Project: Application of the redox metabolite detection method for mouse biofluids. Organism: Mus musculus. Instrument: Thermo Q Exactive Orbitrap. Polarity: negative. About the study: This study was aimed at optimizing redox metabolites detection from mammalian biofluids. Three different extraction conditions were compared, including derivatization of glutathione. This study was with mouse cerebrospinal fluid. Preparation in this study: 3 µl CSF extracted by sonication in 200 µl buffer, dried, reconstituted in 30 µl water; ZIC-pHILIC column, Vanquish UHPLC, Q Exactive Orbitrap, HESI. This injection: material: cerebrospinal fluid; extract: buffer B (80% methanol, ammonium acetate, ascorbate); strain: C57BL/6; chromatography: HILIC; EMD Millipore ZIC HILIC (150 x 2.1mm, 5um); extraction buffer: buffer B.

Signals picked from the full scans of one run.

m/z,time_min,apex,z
260.051,3.34,6.1e4,-
187.014,3.34,6.0e4,-
274.060,3.34,3.6e4,-
218.033,3.34,3.6e4,-
299.090,3.34,3.2e4,-
255.222,3.34,2.9e4,-
312.038,3.34,2.4e4,-
199.135,3.34,2.4e4,-
165.021,3.37,1.9e5,-
191.022,3.37,1.6e5,-
373.045,3.37,7.3e4,-
255.228,3.37,6.6e4,-
124.042,3.37,4.0e4,-
271.048,3.37,3.5e4,-
185.121,3.37,2.8e4,-
213.005,3.37,2.6e4,-
137.943,3.37,2.4e4,-
123.021,3.37,2.2e4,-
119.036,3.39,1.1e5,-
155.997,3.39,8.0e4,-
151.054,3.39,6.8e4,-
283.063,3.39,6.7e4,-
140.038,3.39,5.9e4,-
327.042,3.39,4.8e4,-
405.038,3.39,4.7e4,-
288.961,3.39,4.6e4,-
330.051,3.39,4.4e4,-
299.095,3.39,3.6e4,-
256.052,3.39,3.2e4,-
128.001,3.39,3.1e4,-
395.055,3.39,3.1e4,-
292.073,3.39,2.9e4,-
166.045,3.39,2.6e4,-
197.023,3.39,2.2e4,-
241.039,3.39,2.2e4,-
153.994,3.39,2.2e4,-
230.034,3.41,3.7e4,-
321.215,3.41,2.4e4,-
161.012,3.42,2.3e5,-
76.972,3.42,2.1e5,-
100.987,3.42,1.9e5,-
288.078,3.42,9.0e4,-
233.034,3.42,5.7e4,-
170.013,3.42,2.6e4,-
198.044,3.42,2.5e4,-
93.020,3.42,2.4e4,-
254.033,3.42,2.4e4,-
334.084,3.42,2.3e4,-
229.040,3.42,2.3e4,-
176.031,3.42,2.2e4,-
187.037,3.44,2.1e5,-
217.040,3.44,1.1e5,-
255.251,3.44,1.1e5,-
157.024,3.44,9.5e4,-
219.190,3.44,9.4e4,-
281.269,3.44,6.0e4,-
168.034,3.44,4.7e4,-
228.056,3.44,4.6e4,-
220.151,3.44,3.5e4,-
139.079,3.44,3.4e4,-
297.249,3.44,3.1e4,-
255.257,3.44,2.7e4,-
259.062,3.44,2.7e4,-
355.038,3.44,2.6e4,-
157.054,3.44,2.6e4,-
253.233,3.44,2.4e4,-
325.208,3.44,2.2e4,-
166.058,3.47,2.0e5,-
177.096,3.47,1.6e5,-
269.036,3.47,2.1e4,-
165.021,3.49,2.0e5,-
220.050,3.49,1.9e5,-
99.011,3.49,1.9e5,-
71.015,3.49,1.7e5,-
95.982,3.49,1.5e5,-
113.038,3.49,1.1e5,-
137.038,3.52,1.2e5,-
115.042,3.52,1.2e5,-
185.061,3.52,1.1e5,-
244.051,3.52,4.3e4,-
200.024,3.52,3.8e4,-
224.088,3.52,3.0e4,-
119.052,3.52,2.5e4,-
184.995,3.54,2.3e5,-
128.038,3.54,1.5e5,-
94.978,3.54,1.5e5,-
96.978,3.54,1.2e5,-
312.175,3.54,1.2e5,1
345.054,3.54,1.1e5,1
85.031,3.54,1.1e5,-
281.245,3.54,8.1e4,1
250.062,3.54,7.3e4,-
206.955,3.54,6.6e4,-
258.067,3.54,5.9e4,-
221.035,3.54,5.9e4,-
72.994,3.54,5.5e4,-
204.918,3.54,4.9e4,-
232.930,3.54,4.7e4,-
307.091,3.54,4.6e4,-
227.201,3.54,3.6e4,-
